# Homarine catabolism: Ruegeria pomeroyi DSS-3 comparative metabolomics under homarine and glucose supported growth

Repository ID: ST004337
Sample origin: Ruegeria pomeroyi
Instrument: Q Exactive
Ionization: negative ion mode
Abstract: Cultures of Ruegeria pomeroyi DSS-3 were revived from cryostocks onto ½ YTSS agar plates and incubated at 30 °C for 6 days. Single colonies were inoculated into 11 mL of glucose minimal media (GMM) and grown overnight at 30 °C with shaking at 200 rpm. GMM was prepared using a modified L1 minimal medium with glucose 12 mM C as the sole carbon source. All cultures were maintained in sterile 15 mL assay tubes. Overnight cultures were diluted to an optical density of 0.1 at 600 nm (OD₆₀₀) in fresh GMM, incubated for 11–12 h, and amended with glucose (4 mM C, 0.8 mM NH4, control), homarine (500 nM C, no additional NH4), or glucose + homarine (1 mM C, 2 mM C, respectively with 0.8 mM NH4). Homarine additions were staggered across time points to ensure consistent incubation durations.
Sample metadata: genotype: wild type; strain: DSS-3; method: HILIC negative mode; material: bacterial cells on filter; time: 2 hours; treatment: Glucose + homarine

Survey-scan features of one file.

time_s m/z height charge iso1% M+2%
701 97.039 1.2e5 - - -
701 125.034 1.2e5 - - -
702 484.116 1.0e5 - - -
703 337.063 3.1e5 - - -
703 61.016 2.4e5 - - -
704 78.918 7.9e4 - - -
704 110.984 7.2e4 - - -
704 164.046 4.5e4 - - -
705 239.140 5.8e4 - - -
706 398.988 9.2e4 - - -
706 199.170 6.7e4 - - -
706 159.029 4.6e4 - - -
707 499.199 1.3e5 - - -
707 208.020 5.9e4 - - -
708 522.184 8.1e4 - - -
708 341.992 4.8e4 - - -
708 283.637 3.6e4 - - -
710 501.206 8.0e4 - - -
710 355.153 7.7e4 - - -
710 235.121 6.0e4 - - -
710 105.935 4.0e4 - - -
711 74.024 2.0e5 - - -
711 160.061 1.9e5 - - -
711 416.145 1.3e5 - - -
711 391.123 3.8e4 - - -
712 375.131 1.5e5 - - -
712 98.060 1.3e5 - - -
712 540.197 7.1e4 - - -
712 61.004 6.7e4 - - -
712 170.996 4.5e4 - - -
712 82.048 3.6e4 - - -
713 389.126 1.3e5 - - -
713 399.155 1.2e5 - - -
714 316.016 1.1e5 - - -
714 171.138 5.5e4 - - -
714 112.039 4.1e4 - - -
715 486.187 2.6e5 - - -
715 98.060 2.1e5 - - -
715 132.867 2.2e5 - - -
715 103.002 2.1e5 - - -
715 237.124 1.1e5 - - -
715 202.035 7.2e4 - - -
715 360.006 7.2e4 - - -
715 87.019 6.9e4 - - -
715 278.088 6.8e4 - - -
715 94.029 4.7e4 - - -
715 97.028 4.1e4 - - -
717 136.936 4.1e4 - - -
717 485.184 3.7e4 - - -
718 143.053 5.0e4 - - -
719 383.973 1.1e5 - - -
719 67.029 6.0e4 - - -
719 287.050 5.6e4 - - -
720 305.995 1.6e5 - - -
720 214.081 1.2e5 - - -
720 301.065 6.7e4 - - -
721 157.011 5.2e4 - - -
721 78.918 4.9e4 - - -
721 194.004 4.1e4 - - -
722 144.974 4.0e4 - - -
723 61.017 2.1e5 - - -
723 154.011 1.3e5 - - -
723 115.002 9.9e4 - - -
723 61.017 8.7e4 - - -
723 68.994 5.8e4 - - -
723 173.046 5.2e4 - - -
723 327.977 3.6e4 - - -
724 66.009 3.2e5 - - -
724 174.040 2.4e5 - - -
724 132.867 2.4e5 - - -
724 72.992 1.8e5 - - -
724 100.003 5.3e4 - - -
724 95.983 5.0e4 - - -
724 123.946 4.5e4 - - -
725 108.995 5.8e4 - - -
725 173.961 4.2e4 - - -
726 208.020 4.9e4 - - -
726 185.083 3.4e4 - - -
727 234.921 1.2e5 - - -
727 286.912 8.7e4 - - -
727 312.899 7.9e4 - - -
727 134.972 7.3e4 - - -
727 156.996 6.0e4 - - -
728 132.867 2.4e5 - - -
728 122.035 1.7e5 - - -
728 134.864 1.4e5 - - -
728 103.003 1.2e5 - - -
728 96.055 7.9e4 - - -
728 85.028 7.7e4 - - -
728 341.109 7.0e4 - - -
728 558.064 6.8e4 - - -
728 116.024 4.5e4 - - -
728 341.993 4.4e4 - - -
728 82.048 4.1e4 - - -
729 274.105 2.6e5 - - -
729 208.934 1.4e5 - - -
729 311.902 1.1e5 - - -
729 210.931 6.2e4 - - -
729 140.985 6.1e4 - - -
729 304.115 6.1e4 - - -
729 218.963 5.8e4 - - -
729 61.027 5.4e4 - - -
730 292.892 3.3e5 - - -
730 155.946 2.5e5 - - -
730 194.939 2.4e5 - - -
730 171.006 2.1e5 - - -
730 235.953 1.1e5 - - -
730 370.869 1.0e5 - - -
730 203.067 8.0e4 - - -
730 293.891 7.7e4 - - -
730 294.888 5.7e4 - - -
730 210.913 3.7e4 - - -
731 156.943 2.0e5 - - -
731 233.924 1.6e5 - - -
731 161.045 1.4e5 - - -
732 313.931 8.9e4 - - -
732 72.008 8.0e4 - - -
732 136.936 4.7e4 - - -
732 204.913 3.7e4 - - -
733 174.961 9.7e4 - - -
733 99.008 8.3e4 - - -
733 103.039 5.0e4 - - -
733 166.957 4.3e4 - - -
734 129.018 1.8e5 - - -
734 120.037 1.1e5 - - -
734 235.121 6.4e4 - - -
734 61.005 4.7e4 - - -
734 125.899 4.1e4 - - -
735 77.053 3.5e5 - - -
735 101.023 3.0e5 - - -
735 332.884 4.8e4 - - -
735 105.935 4.5e4 - - -
736 73.028 3.3e5 - - -
736 228.931 6.1e4 - - -
736 123.019 5.3e4 - - -
736 156.954 4.7e4 - - -
736 115.006 4.2e4 - - -
736 226.830 3.6e4 - - -
737 214.080 1.1e5 - - -
737 166.050 3.5e4 - - -
738 68.013 3.2e5 - - -
738 65.997 2.2e5 - - -
738 108.019 1.2e5 - - -
738 111.019 1.2e5 - - -
738 152.046 9.7e4 - - -
738 192.997 7.5e4 - - -
738 69.008 7.2e4 - - -
738 108.038 7.0e4 - - -
738 134.071 6.6e4 - - -
738 160.062 5.2e4 - - -
738 140.045 4.9e4 - - -
738 110.043 4.6e4 - - -
738 94.029 4.5e4 - - -
738 606.074 4.5e4 - - -
738 72.992 4.3e4 - - -
738 110.024 4.0e4 - - -
739 177.040 5.2e4 - - -
739 336.898 4.0e4 - - -
740 323.029 1.8e5 - - -
740 61.003 8.6e4 - - -
740 170.009 6.1e4 - - -
740 173.011 3.5e4 - - -
741 136.051 3.5e5 - - -
741 136.990 3.2e5 - - -
741 148.051 2.8e5 - - -
741 120.056 2.8e5 - - -
741 131.035 2.6e5 - - -
741 121.051 2.6e5 - - -
741 163.062 2.5e5 - - -
741 105.045 2.4e5 - - -
741 171.067 2.4e5 - - -
741 134.035 2.3e5 - - -
741 130.040 2.2e5 - - -
741 122.035 2.1e5 - - -
741 159.067 2.1e5 - - -
741 107.043 2.1e5 - - -
741 133.051 2.0e5 - - -
741 118.040 1.9e5 - - -
741 157.051 1.9e5 - - -
741 110.035 1.8e5 - - -
741 175.062 1.6e5 - - -
741 107.024 1.6e5 - - -
741 186.078 1.5e5 - - -
741 162.066 1.5e5 - - -
741 124.050 1.5e5 - - -
741 147.067 1.4e5 - - -
741 121.040 1.3e5 - - -
741 149.046 1.2e5 - - -
741 189.078 1.2e5 - - -
741 198.078 1.1e5 - - -
741 172.062 9.7e4 - - -
741 144.056 9.1e4 - - -
741 190.073 8.9e4 - - -
741 93.008 8.9e4 - - -
741 225.089 8.5e4 - - -
741 202.073 7.5e4 - - -
741 67.029 7.1e4 - - -
741 90.009 6.5e4 - - -
741 146.035 6.4e4 - - -
741 116.024 6.3e4 - - -
